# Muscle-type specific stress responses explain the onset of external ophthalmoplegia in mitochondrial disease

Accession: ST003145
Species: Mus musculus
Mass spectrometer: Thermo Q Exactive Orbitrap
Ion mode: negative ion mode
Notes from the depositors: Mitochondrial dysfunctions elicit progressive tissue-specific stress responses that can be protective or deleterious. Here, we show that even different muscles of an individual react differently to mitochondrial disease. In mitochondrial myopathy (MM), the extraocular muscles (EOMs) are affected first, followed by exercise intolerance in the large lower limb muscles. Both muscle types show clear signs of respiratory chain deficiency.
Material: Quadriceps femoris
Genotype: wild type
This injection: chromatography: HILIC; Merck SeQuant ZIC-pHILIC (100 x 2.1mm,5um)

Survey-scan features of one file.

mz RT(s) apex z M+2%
360.862 524 6.2e5 - -
275.987 524 5.8e5 - -
417.936 524 4.8e5 - -
574.686 524 4.6e5 - -
500.772 524 4.6e5 - -
317.979 525 1.2e6 - -
455.891 525 8.0e5 - -
357.933 525 5.7e5 - -
80.965 525 3.0e5 - -
355.935 527 1.9e6 - -
474.730 527 1.3e6 - -
199.909 527 4.3e5 - -
337.821 527 3.3e5 - -
438.772 528 1.3e6 - -
638.687 528 5.2e5 - -
555.848 528 5.0e5 - -
200.909 528 2.7e5 - -
72.970 529 2.9e6 - -
512.685 529 5.3e5 - -
242.895 529 4.6e5 - -
430.740 529 4.5e5 - -
256.870 529 3.4e5 - -
118.964 529 2.7e5 - -
164.039 530 6.5e5 - -
736.645 530 4.4e5 - -
129.019 530 4.3e5 - -
74.968 530 3.2e5 - -
436.774 531 3.3e6 - -
222.098 531 2.5e6 - -
260.906 531 2.1e6 - -
101.025 531 1.6e6 - -
181.029 531 1.3e6 - -
636.689 531 8.5e5 - -
374.774 532 1.8e6 - -
200.981 532 1.3e6 - -
300.860 532 1.0e6 - -
538.728 532 7.3e5 - -
294.826 532 6.3e5 - -
180.007 532 5.0e5 - -
262.904 532 4.5e5 - -
144.991 532 4.4e5 - -
73.030 532 4.3e5 - -
300.937 534 5.9e5 - -
338.893 534 4.0e5 - -
117.963 534 3.2e5 - -
674.646 535 5.7e5 - -
220.119 535 4.8e5 - -
158.119 535 4.3e5 - -
156.991 535 4.1e5 - -
738.644 535 3.8e5 - -
559.924 535 3.3e5 - -
457.987 535 3.0e5 - -
99.046 535 2.8e5 - -
298.862 536 4.3e6 1 -
536.730 536 1.7e6 - -
177.932 536 1.3e6 - -
498.774 536 1.0e6 - -
97.984 536 9.4e5 - -
346.119 536 5.8e5 - -
437.777 536 3.6e5 - -
162.954 536 3.2e5 - -
576.685 536 2.5e5 - -
292.828 537 2.3e6 - -
254.872 537 1.7e6 - -
400.816 537 7.6e5 - -
156.914 537 7.2e5 - -
598.731 537 7.1e5 - -
138.992 537 6.1e5 - -
676.644 537 5.2e5 - -
600.729 537 3.6e5 - -
179.930 537 2.6e5 - -
698.690 538 5.8e5 - -
218.914 538 4.2e5 - -
60.990 539 2.1e6 - -
173.082 539 4.5e5 - -
700.689 539 2.6e5 - -
216.916 541 1.9e6 - -
173.093 541 1.4e6 - -
376.772 541 6.6e5 - -
197.022 541 6.3e5 - -
90.936 543 3.6e6 - -
167.021 543 2.5e6 - -
200.904 543 2.0e6 - -
135.030 543 1.3e6 - -
96.970 544 8.2e6 - -
98.967 544 3.0e6 - -
245.043 544 7.6e5 - -
510.706 544 4.9e5 - -
179.056 544 4.3e5 - -
474.748 544 3.4e5 - -
172.926 544 3.0e5 - -
514.683 544 3.0e5 - -
116.036 544 2.5e5 - -
215.033 545 8.2e5 - -
368.758 545 3.3e5 - -
89.003 545 2.8e5 - -
572.707 545 2.7e5 - -
374.792 546 6.3e5 - -
383.114 546 4.5e5 - -
348.768 546 4.5e5 - -
125.001 546 3.9e5 - -
217.030 546 2.9e5 - -
103.040 546 2.8e5 - -
198.901 546 2.6e5 - -
176.877 546 2.4e5 - -
162.957 548 2.1e5 - -
138.921 548 1.4e5 - -
92.933 549 1.7e6 - -
139.984 549 1.2e6 - -
174.879 549 1.0e6 - -
274.835 549 1.0e6 - -
115.949 549 9.8e5 - -
412.748 549 7.8e5 - -
302.781 549 5.5e5 - -
240.798 549 5.2e5 - -
472.750 549 4.1e5 - -
322.744 549 3.8e5 - -
250.809 549 2.9e5 - -
450.703 549 2.7e5 - -
90.936 550 5.3e6 - -
108.902 550 4.7e6 - -
98.967 550 4.2e6 - -
113.952 550 3.4e6 - -
172.882 550 2.9e6 - -
110.899 550 2.6e6 - -
272.838 550 2.2e6 - -
136.923 550 1.6e6 - -
246.814 550 1.5e6 - -
346.771 550 5.4e5 - -
112.896 550 4.1e5 - -
164.868 550 3.7e5 - -
486.680 550 2.7e5 - -
232.843 550 2.6e5 - -
134.926 551 4.6e6 - -
310.794 551 2.4e6 - -
228.848 551 2.3e6 - -
248.811 551 9.6e5 - -
372.795 551 9.4e5 - -
384.727 551 5.7e5 - -
386.724 551 5.2e5 - -
165.040 551 4.5e5 - -
366.760 551 4.0e5 - -
80.965 551 3.2e5 - -
141.980 551 2.4e5 - -
139.985 552 1.4e6 - -
312.791 552 1.3e6 - -
410.750 552 1.1e6 - -
230.845 552 1.1e6 - -
512.704 552 4.2e5 - -
234.882 552 3.4e5 - -
102.056 552 3.0e5 - -
179.930 555 2.2e5 - -
60.980 556 8.6e6 - -
398.818 556 2.5e6 - -
430.740 556 4.3e5 - -
512.685 556 4.2e5 - -
313.048 557 4.8e5 - -
61.006 558 8.2e6 - -
59.014 558 2.6e6 - -
414.983 559 1.7e6 - -
614.898 559 5.1e5 - -
160.946 559 3.0e5 - -
538.983 560 1.4e6 - -
576.940 560 1.3e6 - -
676.899 560 5.7e5 - -
377.027 562 4.6e6 1 -
514.939 562 8.3e5 - -
115.976 562 5.5e5 - -
367.102 562 3.4e5 - -
101.025 562 2.2e5 - -
60.980 563 8.5e6 - -
439.028 563 4.6e6 1 15
60.990 563 2.2e6 - -
248.044 563 1.7e6 - -
717.109 563 1.2e6 - -
655.107 563 6.3e5 - -
359.017 563 5.1e5 - -
477.987 564 3.1e5 - -
321.061 565 3.5e6 1 -
757.320 565 1.8e6 1 -
555.149 565 1.1e6 - -
379.026 565 1.0e6 - -
57.468 565 5.2e5 - -
599.140 565 5.0e5 - -
227.202 565 3.2e5 - -
141.049 566 6.7e6 - -
240.112 566 3.5e6 - -
795.275 566 2.0e6 1 21
333.038 566 1.3e6 - -
141.550 566 9.1e5 - -
222.088 566 8.5e5 - -
421.017 566 6.0e5 - -
265.094 566 5.7e5 - -
59.780 566 4.0e5 - -
277.071 567 6.3e6 1 8
168.078 567 2.5e6 - -
195.125 567 1.3e6 - -
248.968 567 3.7e5 - -
57.467 567 2.6e5 - -
61.005 569 7.7e6 - -
617.152 569 3.2e6 1 18
125.001 569 1.1e6 - -
166.099 569 8.4e5 - -
397.159 569 5.7e5 - -
478.982 569 3.8e5 - -
239.212 570 6.8e5 - -
60.988 571 1.6e6 - -
61.006 572 8.6e6 - -
476.983 572 1.8e6 - -
274.177 572 8.6e5 - -
256.236 572 5.8e5 - -
308.099 572 5.2e5 - -
188.981 572 3.9e5 - -
396.129 572 3.3e5 - -
61.006 573 6.7e6 - -
421.194 573 1.1e6 - -
72.009 574 7.9e5 - -
103.041 574 3.5e5 - -
776.857 574 3.1e5 - -
162.954 574 2.8e5 - -
181.072 575 2.0e6 - -
157.037 575 1.5e6 - -
218.007 575 1.3e6 - -
294.949 575 6.8e5 - -
211.973 575 5.0e5 - -
194.993 575 4.8e5 - -
256.993 575 4.7e5 - -
74.025 575 4.0e5 - -
160.946 575 4.0e5 - -
91.668 575 2.0e5 - -
260.905 577 2.0e6 - -
474.729 577 5.8e5 - -
174.017 577 5.8e5 - -
294.826 577 5.2e5 - -
97.005 577 3.6e5 - -
262.904 577 3.4e5 - -
80.965 577 3.0e5 - -
114.056 577 2.8e5 - -
218.914 577 2.6e5 - -
238.859 578 3.0e6 - -
216.916 578 1.6e6 - -
338.816 578 1.6e6 - -
254.872 578 1.1e6 - -
536.729 578 1.0e6 - -
355.920 578 8.0e5 - -
300.130 578 7.5e5 - -
393.876 578 4.4e5 - -
293.919 578 4.4e5 - -
159.965 578 3.5e5 - -
227.202 578 2.9e5 - -
154.915 579 3.4e6 - -
436.774 579 2.2e6 - -
255.963 579 7.4e5 - -
400.816 579 5.9e5 - -
636.688 579 4.3e5 - -
455.875 579 4.2e5 - -
256.870 579 3.4e5 - -
198.901 579 3.0e5 - -
336.818 580 5.1e6 - -
292.828 580 1.5e6 - -
438.772 580 7.8e5 - -
360.862 580 5.9e5 - -
156.914 580 4.8e5 - -
538.728 580 3.8e5 - -
129.019 580 3.6e5 - -
101.061 580 3.5e5 - -
75.009 580 3.3e5 - -
177.932 581 1.1e6 - -
199.909 581 3.5e5 - -
200.908 581 2.7e5 - -
298.862 582 3.5e6 - -
200.903 582 1.9e6 - -
398.818 582 1.7e6 - -
141.974 582 1.3e6 - -
374.773 582 1.0e6 - -
498.774 582 7.8e5 - -
91.022 582 4.0e5 - -
161.953 582 3.8e5 - -
242.895 584 5.3e5 - -
159.066 584 3.9e5 - -
298.114 585 1.2e6 - -
158.970 585 4.8e5 - -
461.832 586 6.9e5 - -
61.019 586 3.3e5 - -
115.976 586 3.2e5 - -
261.919 587 3.5e6 - -
361.876 587 2.7e6 - -
323.920 587 1.2e6 - -
317.886 587 6.9e5 - -
399.832 587 6.5e5 - -
263.917 587 6.0e5 - -
363.874 587 5.5e5 - -
143.035 587 3.0e5 - -
223.964 588 8.6e6 1 7
179.974 588 5.3e6 - -
318.096 588 1.7e6 - -
424.890 588 1.1e6 - -
549.904 588 8.2e5 - -
165.040 588 6.3e5 - -
279.930 588 3.9e5 - -
449.949 589 2.7e6 - -
202.990 589 2.6e6 - -
386.935 589 1.7e6 - -
205.953 589 1.6e6 - -
342.945 589 1.3e6 - -
171.006 589 1.3e6 - -
451.946 589 8.8e5 - -
612.921 589 7.9e5 - -
221.984 589 5.5e5 - -
574.964 591 1.5e6 - -
124.001 591 1.5e6 - -
381.110 591 7.8e5 - -
129.056 591 5.5e5 - -
413.989 592 6.1e5 - -
737.936 592 4.8e5 - -
304.071 593 4.6e6 - -
374.037 593 3.1e6 - -
411.993 593 2.8e6 - -
539.003 593 1.1e6 - -
537.007 594 4.7e6 - -
664.021 594 7.5e5 - -
624.068 595 4.6e6 1 23
662.024 595 2.2e6 - -
668.057 595 1.9e6 - -
787.041 595 1.5e6 1 31
683.667 595 5.5e5 - -
84.493 595 3.9e5 - -
55.452 595 3.3e5 - -
88.041 596 7.2e6 - -
749.085 596 2.2e6 1 31
418.027 596 2.0e6 - -
130.051 596 1.1e6 - -
111.948 596 8.8e5 - -
80.965 596 5.7e5 - -
81.953 596 4.2e5 - -
670.053 596 4.1e5 - -
83.495 598 5.5e6 - -
543.041 598 3.9e6 1 24
293.012 598 1.3e6 - -
793.073 598 1.2e6 - -
169.993 598 1.0e6 - -
668.080 598 6.6e5 - -
79.957 599 6.8e6 - -
125.963 599 4.3e6 - -
543.061 599 1.4e6 - -
250.020 599 6.6e5 - -
128.007 599 4.2e5 - -
505.106 600 7.4e6 1 13
630.123 600 4.5e6 1 22
755.141 600 1.9e6 - -
346.056 600 6.2e5 - -
125.007 601 7.2e6 - -
124.003 601 4.6e6 - -
125.004 601 3.7e6 - -
93.973 601 3.3e6 - -
761.195 601 1.6e6 - -
85.030 601 2.9e5 - -
79.957 602 6.9e6 - -
169.001 602 7.4e5 - -
91.668 602 3.0e5 - -
636.178 603 5.6e6 1 14
380.092 603 2.6e6 - -
123.000 603 1.1e6 - -
674.135 603 5.7e5 - -
124.045 604 3.1e6 - -
130.101 604 5.5e5 - -
123.972 606 2.2e6 - -
767.249 606 1.7e6 - -
686.245 606 4.2e5 - -
255.077 607 6.6e6 - -
517.216 607 2.7e6 - -
642.233 607 2.5e6 1 -
773.305 607 2.2e6 1 -
648.287 607 2.0e6 1 -
779.359 607 1.7e6 1 -
131.059 607 1.6e6 - -
523.270 607 1.3e6 - -
680.190 607 6.8e5 - -
555.172 607 5.8e5 - -
89.038 607 5.4e5 - -
56.798 607 3.6e5 - -
112.052 608 8.6e6 1 4
392.201 608 5.0e6 1 -
145.062 608 4.4e6 - -
654.341 608 7.3e5 - -
88.018 608 6.6e5 - -
305.074 608 4.5e5 - -
61.006 609 8.4e6 - -
60.996 609 1.7e6 - -
549.116 609 5.1e5 - -
60.980 610 5.8e6 - -
299.088 610 2.9e6 - -
295.030 610 5.3e5 - -
89.047 610 4.4e5 - -
61.006 611 8.5e6 - -
293.033 611 5.7e6 - -
310.126 611 2.5e6 - -
60.988 611 2.4e6 - -
230.018 611 1.9e6 - -
223.964 611 1.6e6 - -
